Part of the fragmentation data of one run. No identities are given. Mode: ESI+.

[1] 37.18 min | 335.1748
intense (> 40 %): 279.0678
moderate (10–40 %): 222.9504,243.1411,271.1545,277.0959
faint (≤ 10 %): 193.0495,205.0552,213.1876,215.1538,231.2035,253.2373,281.0855,283.1390,317.2841

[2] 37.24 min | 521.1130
intense (> 40 %): 223.0627,281.0504,299.0591,417.0359
moderate (10–40 %): 99.9137,109.1002,111.8737,119.1464,149.0444,207.0313,208.0700,210.0444,213.8456,225.0417,227.2511,301.8834,321.3710,444.3700,449.3971,506.1878

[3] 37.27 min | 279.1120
intense (> 40 %): 223.0044
moderate (10–40 %): 204.9674,215.0601
faint (≤ 10 %): 159.0410,187.0327,192.9671,197.1002,221.0123,225.0050,261.1349

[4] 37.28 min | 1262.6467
intense (> 40 %): 951.2699,951.8999
moderate (10–40 %): 952.6395
faint (≤ 10 %): 623.4613,774.8490,784.5623,824.5842,914.8391,946.4493,962.3082,1002.0771,1085.9500,1171.1514,1177.2804,1202.5197,1205.2224,1218.2688,1245.0594

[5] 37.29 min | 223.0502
intense (> 40 %): 159.0332,205.0538,207.1148
moderate (10–40 %): 141.1248,143.0123,183.0103
faint (≤ 10 %): 157.0976,165.1187,177.0984,178.9814,182.0031,187.1477,204.1629,208.8805

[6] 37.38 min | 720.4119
intense (> 40 %): 621.3685
moderate (10–40 %): 183.9834,720.4055
faint (≤ 10 %): 702.6115,703.5046

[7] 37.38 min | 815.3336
intense (> 40 %): 184.0728,195.0355
moderate (10–40 %): 116.9679,431.2151,505.2293
faint (≤ 10 %): 95.9478,108.9342,134.8246,155.1882,185.0768,227.8372,241.9962,416.6691,721.7300

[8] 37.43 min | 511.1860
intense (> 40 %): 454.1246,511.1892
moderate (10–40 %): 223.0513,224.0547,279.1136,280.1169,453.1212,455.1271
faint (≤ 10 %): 225.0568,241.0621,242.0649,281.1198,297.1243,298.1277,299.1300,397.0595,398.0620,399.0644

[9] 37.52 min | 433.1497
intense (> 40 %): 377.1109
moderate (10–40 %): 215.1151,223.0084,244.9542,279.0655,321.0197
faint (≤ 10 %): 158.9940,187.0514,226.9448

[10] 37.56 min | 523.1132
intense (> 40 %): 281.0247,283.0417,299.0263,505.1607
moderate (10–40 %): 223.0818,224.0179,225.0280,282.0179,297.1350,300.2195,301.0738
faint (≤ 10 %): 183.9648,185.0174,207.0334,209.0039,298.1843,337.3130,403.1696,441.4543,463.4328,465.3831,479.3271,486.5424,487.5536,488.3687,491.2428,506.3936,507.2684

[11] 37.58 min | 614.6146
intense (> 40 %): 597.4447
moderate (10–40 %): 415.3679,555.4326,596.3681
faint (≤ 10 %): 256.2061,342.0882,355.8148,357.1675,359.0709,367.2445,401.8940,461.5047,483.3475,502.4374,513.5361,528.8372,556.4148,557.1801,558.1720,559.0299,571.8256,576.3785,578.6204,579.5197,581.1582,598.4352,605.6507,606.7602

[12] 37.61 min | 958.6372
intense (> 40 %): 509.1835,621.3085
moderate (10–40 %): 223.0508,271.2046,279.1133,335.1758,433.1526,453.1212,565.2469
faint (≤ 10 %): 159.0796,213.1618,215.1425,241.1932,243.1730,297.1232,338.3422

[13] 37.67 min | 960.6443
intense (> 40 %): 622.3652,623.3340
moderate (10–40 %): 621.4263
faint (≤ 10 %): 340.3197,566.3071

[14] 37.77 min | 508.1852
intense (> 40 %): 459.1192
moderate (10–40 %): 237.0436,453.1525
faint (≤ 10 %): 223.0009,279.0733,311.0938

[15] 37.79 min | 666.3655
intense (> 40 %): 509.1831,621.3079
moderate (10–40 %): 453.1210,565.2457
faint (≤ 10 %): 215.1422,223.0511,271.2049,279.1133,335.1756,433.1527

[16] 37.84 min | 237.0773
intense (> 40 %): 237.0789
moderate (10–40 %): 116.9677,195.0358
faint (≤ 10 %): 134.9784,152.9889,207.0682,223.0634

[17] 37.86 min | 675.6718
intense (> 40 %): 184.0727
moderate (10–40 %): 185.0765,186.0773
faint (≤ 10 %): 104.9631,140.0088,160.1089,162.1891,207.0194,207.0291,299.7397,335.1928,338.3407,357.1151,495.1689,589.3142,595.9188,633.5471

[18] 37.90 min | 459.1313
intense (> 40 %): 237.0788
moderate (10–40 %): 163.0602,221.0840,355.0690
faint (≤ 10 %): 149.0446,181.0708,239.0943,266.9986,281.0504,285.0092,299.0608

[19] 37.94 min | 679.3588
intense (> 40 %): 661.5916,662.5712
moderate (10–40 %): 340.9667,507.7052,509.4552,559.5997,574.0023,594.1921,599.7875,619.5817,623.4510,634.1011,635.1215,637.3897,643.7624
faint (≤ 10 %): 184.0299,281.2002,298.3734,373.3713,447.2772,461.4650,477.3953,510.9564,521.4609,522.4484,533.6779,566.5598,621.5548

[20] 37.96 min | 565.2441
intense (> 40 %): 509.2289
moderate (10–40 %): 335.1656
faint (≤ 10 %): 215.1204,241.1664,271.1978,279.0908,453.2027,547.4573

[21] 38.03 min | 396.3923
intense (> 40 %): 223.0513
moderate (10–40 %): 128.9530,159.0800,241.0614
faint (≤ 10 %): 95.0844,123.1161,143.0840,175.0155,195.0571,205.0408,211.0520,239.0448,284.3300,303.0185,323.3288,345.3219,364.3197,368.3910,378.3669,396.3869

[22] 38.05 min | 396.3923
intense (> 40 %): 222.9506,378.3178,379.3773
moderate (10–40 %): 336.1844,337.2245
faint (≤ 10 %): 137.1030,149.1924,153.0533,164.1010,209.1807,211.1056,241.1968,242.1453,256.1091,272.9357,281.3138,298.2746,309.2393,314.9870,319.1451,323.3756,324.3844,354.2611,360.2455,361.3805,368.2803,369.3831,380.3430

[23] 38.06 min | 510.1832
intense (> 40 %): 237.0788,239.0754
moderate (10–40 %): 238.0795
faint (≤ 10 %): 223.0512,313.0952,453.1192

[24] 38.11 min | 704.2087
intense (> 40 %): 184.0269,373.2129,431.1172,447.2368,669.2424
moderate (10–40 %): 223.0654,225.0257,281.1063,297.0820,355.1396,357.0852,371.0916,372.1946,429.2314,430.2387,445.1999,446.1934,521.1968,644.2648,648.3834,653.2897,668.5242,685.8575,686.7861
faint (≤ 10 %): 224.1376,299.1725,646.7657,687.4822

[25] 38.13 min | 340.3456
intense (> 40 %): 305.3317,323.3376
moderate (10–40 %): 304.3167
faint (≤ 10 %): 199.1748,213.2411,228.2462,255.2138,256.2306,303.3625

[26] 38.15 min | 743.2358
intense (> 40 %): 405.1394,459.3026,683.4049,684.5031,685.3602,725.6151
moderate (10–40 %): 184.0876,357.3434,383.2620,439.3195,537.3673,549.3148,570.5635,573.1802,628.3177,645.6846,655.4304,658.1959,686.3709,687.5118,697.3135,699.6591,724.6945
faint (≤ 10 %): 434.3591,548.5355,581.7365,623.3466,708.2746

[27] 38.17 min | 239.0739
intense (> 40 %): 221.0993
moderate (10–40 %): 133.0269,179.0957,181.1874,182.1118,195.0701,196.0299,197.0457,203.2284,222.2346
faint (≤ 10 %): 89.1196,111.1329,121.1465,123.0197,124.0930,125.0021,143.1469,151.0875,161.0684,162.0468,165.0829,177.1174,180.1454,183.1588,191.1664,193.2128,209.1114,211.1686

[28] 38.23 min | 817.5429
intense (> 40 %): 576.2982,632.3312
moderate (10–40 %): 688.3775
faint (≤ 10 %): 219.1022,479.3068,507.3929,630.7050,799.6160

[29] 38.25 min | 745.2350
intense (> 40 %): 183.9819,727.6445
moderate (10–40 %): 604.7114,660.3835,685.5912,686.6182,703.2254
faint (≤ 10 %): 184.9617,327.3377,337.1673,406.2178,459.2792,463.5455,475.1606,504.4337,559.4688,568.3086,573.4313,647.5114,648.9446,667.4135,671.5916,684.8868,687.5246,689.2912,701.6039,710.0793,726.6733

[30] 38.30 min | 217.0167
intense (> 40 %): 217.0175
moderate (10–40 %): 155.0699
faint (≤ 10 %): 111.0436,114.0909,157.0961,158.0112,173.0803,174.9713,199.0963

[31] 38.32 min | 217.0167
intense (> 40 %): 157.0206,173.0984,198.9959
moderate (10–40 %): 114.9612,147.1068,155.0679,175.1329,176.0043
faint (≤ 10 %): 111.1181,114.0099,122.9865,129.0878,133.0155,157.8973,159.1314,166.0986,171.1711,174.1848,184.9605,189.1839,194.0676,200.0340

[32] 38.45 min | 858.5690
intense (> 40 %): 673.6781,771.5184,840.7195,841.5429,858.5788
moderate (10–40 %): 516.3129,659.4001,683.8945,760.6437,772.8245,773.6182,774.2903,798.6132,799.6620,802.4129,806.7653,828.2781,837.2115,838.2972
faint (≤ 10 %): 184.1081,306.8266,522.0640,602.5209,739.4728,751.3702,795.7942,826.8061,849.9868

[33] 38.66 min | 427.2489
intense (> 40 %): 427.2501
moderate (10–40 %): 179.0006,194.9954,247.0629,261.0787,263.0579,265.0735
faint (≤ 10 %): 101.0593,111.0436,128.9528,164.9848,180.9798,192.9793,196.9751,197.0109,198.9912,210.9904,213.0059,229.0005,277.0734,279.0530,279.0894,281.0684,295.0839,329.1406,345.1412,345.1712,347.1519

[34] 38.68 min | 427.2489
intense (> 40 %): 178.9512,247.0340,261.0412,269.2278,329.1326
moderate (10–40 %): 194.9543,263.1107,279.0610,287.3609,330.2326,345.1261,409.4012,410.3719
faint (≤ 10 %): 128.9744,164.9336,180.0201,185.1892,193.0211,246.1932,248.0953,262.0688,265.1479,277.0601,315.3260,339.1860,347.2638,367.2176,411.2776

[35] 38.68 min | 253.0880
intense (> 40 %): 168.9836,196.1690
moderate (10–40 %): 108.9259,116.9674,132.9629,138.1275,150.9556,178.1581,193.0018,211.0301,229.9236,235.1678,235.2185,236.1998,239.9175
faint (≤ 10 %): 117.0027,121.8663,164.1148,197.1563,225.1779

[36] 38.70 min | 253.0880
intense (> 40 %): 193.0005,194.9939,211.0306,235.1827
moderate (10–40 %): 59.0537,196.2191,207.2100,236.2330
faint (≤ 10 %): 123.1325,125.0534,138.0951,139.0646,150.8948,153.1717,155.1910,165.1480,168.9364,171.1887,175.0443,177.0327,179.2038,181.1913,197.1664,211.8129,217.1257,218.1897,221.1698,234.2622

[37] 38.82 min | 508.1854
intense (> 40 %): 459.1964
moderate (10–40 %): 237.0669,314.3606
faint (≤ 10 %): 311.1482,453.2006,489.4386,490.4770,491.4562

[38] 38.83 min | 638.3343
intense (> 40 %): 582.2445
moderate (10–40 %): 525.1783,526.1817,581.2388
faint (≤ 10 %): 99.9522,262.7717,283.2611,295.6770,337.0225,393.0858,394.0921,470.1173

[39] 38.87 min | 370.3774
intense (> 40 %): 195.0356
moderate (10–40 %): 116.9676
faint (≤ 10 %): 95.0849,128.9528,159.0147,192.8959,268.9491,300.3222,310.9959,314.3114,329.0069,352.3571,353.0420

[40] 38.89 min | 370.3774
intense (> 40 %): 329.0331,352.3637,353.1934
moderate (10–40 %): 194.9699,295.0479,310.3649,311.0355,325.3104,328.3446
faint (≤ 10 %): 96.0945,109.0570,124.0910,177.1420,186.9934,204.1462,238.1597,253.1485,255.3139,269.0358,285.1126,296.2790,297.2610,300.3705,311.7782,313.2054,315.3296,340.6940,355.0807

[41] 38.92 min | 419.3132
intense (> 40 %): 127.0224,275.0619,293.1346
moderate (10–40 %): 85.0490,148.9422
faint (≤ 10 %): 71.0648,113.0121,141.0649,166.9485,261.0457,289.0981,307.2524,401.4735

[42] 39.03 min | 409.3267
intense (> 40 %): 391.3121
moderate (10–40 %): 343.3764,349.2125,351.2028,373.3886,392.3883
faint (≤ 10 %): 97.0355,123.0428,137.1446,139.0562,149.0826,151.1086,156.9787,163.0995,219.1183,239.1624,243.2641,247.2047,277.2928,279.1544,281.2422,296.2533,297.1250,324.6940,326.7848,340.6907,350.1858,365.2332

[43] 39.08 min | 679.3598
intense (> 40 %): 661.5854,662.5229
moderate (10–40 %): 184.0737,309.3703,373.3525,443.6558,592.3936,593.7365,617.7307,619.4715,621.5582,623.5341,635.8418,649.3349,673.9648
faint (≤ 10 %): 185.0386,237.1858,521.5538,542.6911,577.6447,591.3773,594.9120,618.4885,629.3023,633.8450,635.0882,657.1443,660.8511

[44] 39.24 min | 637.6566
intense (> 40 %): 581.2411
moderate (10–40 %): 525.1776
faint (≤ 10 %): 393.0836

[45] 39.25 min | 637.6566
intense (> 40 %): 581.2761
moderate (10–40 %): 326.3623,582.2770
faint (≤ 10 %): 312.3658,525.2725,619.6641

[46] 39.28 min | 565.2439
intense (> 40 %): 509.2648
moderate (10–40 %): 335.2228,547.5968
faint (≤ 10 %): 215.1339,241.2161,271.2536,279.1814,371.2053,453.2509,479.8839,481.2204,505.4765,520.9927,529.6296,546.6118,548.4386

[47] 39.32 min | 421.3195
intense (> 40 %): 126.9490,276.1630,277.1413,295.1284,403.3780
moderate (10–40 %): 85.0873,128.0593,129.0556,149.0478,149.9950,275.0608,293.1929,294.2125,355.4202,361.3604,404.4408
faint (≤ 10 %): 71.0203,155.0374,249.1885,263.1992,291.0581,307.0894,309.3750,319.2932,339.1193,363.2213,377.3893,385.4567

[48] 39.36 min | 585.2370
intense (> 40 %): 568.0922
moderate (10–40 %): 211.1262,339.9938
faint (≤ 10 %): 566.3209

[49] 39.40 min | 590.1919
intense (> 40 %): 572.5532,573.4124
moderate (10–40 %): 530.3680,532.2499,571.6387
faint (≤ 10 %): 201.0906,215.1118,222.2419,291.3329,309.1428,310.7290,317.3586,335.2868,371.2448,394.2239,460.4292,463.1439,489.1829,501.5200,505.1867,529.3439,531.3294,534.4054,545.8893,547.6725,554.9823,558.3758,561.5038

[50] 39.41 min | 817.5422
intense (> 40 %): 120.9657,184.0728,313.2725,385.2716,407.2548,433.2317,505.2303
moderate (10–40 %): 195.0023,219.1762,283.0181,339.2886,359.2577,381.2396,459.2469,479.2158
faint (≤ 10 %): 232.8565,257.2462,314.2195,335.2545,449.3846,460.9500,481.2330,487.2169,604.4521,623.6733,739.7272,773.0450,787.2776

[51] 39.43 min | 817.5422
intense (> 40 %): 505.2577
moderate (10–40 %): 407.3924,433.2499,459.2710,479.3004,632.4870,688.4620,744.5901,799.6683
faint (≤ 10 %): 184.2269,283.0333,313.3342,457.4487,460.1519,481.3423,487.2859,507.3224,576.3948,687.6796,743.9249,745.5633,757.6746,758.7276,800.6135

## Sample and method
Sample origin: Homo sapiens
MS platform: LTQ Orbitrap Velos
Material: Calu-3 2B4 cells
Method: lipidomics, positive mode
Treatment: MERS-CoV delta16 mutant infection
Time: 3 hours
Study: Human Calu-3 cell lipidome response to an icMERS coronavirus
